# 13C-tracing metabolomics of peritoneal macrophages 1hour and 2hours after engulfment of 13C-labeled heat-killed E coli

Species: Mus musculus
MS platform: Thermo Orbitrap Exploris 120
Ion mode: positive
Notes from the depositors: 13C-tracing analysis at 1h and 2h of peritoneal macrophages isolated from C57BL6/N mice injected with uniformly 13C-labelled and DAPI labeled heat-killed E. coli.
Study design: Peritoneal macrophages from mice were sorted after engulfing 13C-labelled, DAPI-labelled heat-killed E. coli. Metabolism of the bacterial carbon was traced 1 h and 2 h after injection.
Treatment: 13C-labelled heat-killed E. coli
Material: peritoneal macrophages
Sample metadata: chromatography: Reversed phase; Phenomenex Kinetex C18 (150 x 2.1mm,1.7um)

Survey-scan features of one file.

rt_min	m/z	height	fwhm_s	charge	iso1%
0.47	146.961	6.3e4	24	-	-
0.47	201.008	3.2e5	24	-	-
0.47	77.999	1.6e5	24	-	-
0.48	176.972	5.8e5	5	-	-
0.48	184.986	3.4e5	8	-	-
0.48	130.967	2.3e5	15	-	-
0.48	83.038	7.0e4	4	-	-
0.49	181.996	6.3e4	5	-	-
0.50	199.988	3.0e5	25	-	-
0.51	110.020	1.0e6	2	-	-
0.51	156.966	1.5e5	24	-	-
0.53	110.020	9.5e5	2	-	-
0.53	259.143	8.6e4	2	-	-
0.53	246.789	3.3e5	2	3	31
0.53	125.986	2.7e5	6	-	-
0.54	138.108	2.4e5	3	-	-
0.54	71.530	2.0e5	1	-	-
0.54	231.140	1.2e5	2	-	-
0.54	91.543	1.2e6	1	-	-
0.54	152.036	1.0e6	1	-	-
0.54	202.629	9.9e4	2	-	-
0.54	334.004	9.1e4	1	-	-
0.54	229.142	7.0e4	2	-	-
0.55	142.590	9.0e5	2	-	-
0.55	129.020	8.6e5	1	1	11
0.55	95.546	2.7e5	2	-	-
0.55	250.961	2.6e5	2	1	20
0.55	99.034	2.5e5	2	-	-
0.55	255.939	1.8e5	1	-	-
0.55	129.594	1.6e5	3	-	-
0.55	309.987	1.5e5	2	-	-
0.55	92.043	1.5e5	1	-	-
0.55	227.945	1.4e5	2	-	-
0.55	246.145	1.2e5	2	-	-
0.55	143.091	1.1e5	2	-	-
0.55	134.076	9.7e4	2	-	-
0.55	119.014	9.0e4	2	-	-
0.55	73.027	7.8e4	1	-	-
0.55	173.626	7.0e4	2	-	-
0.55	74.033	1.2e6	2	-	-
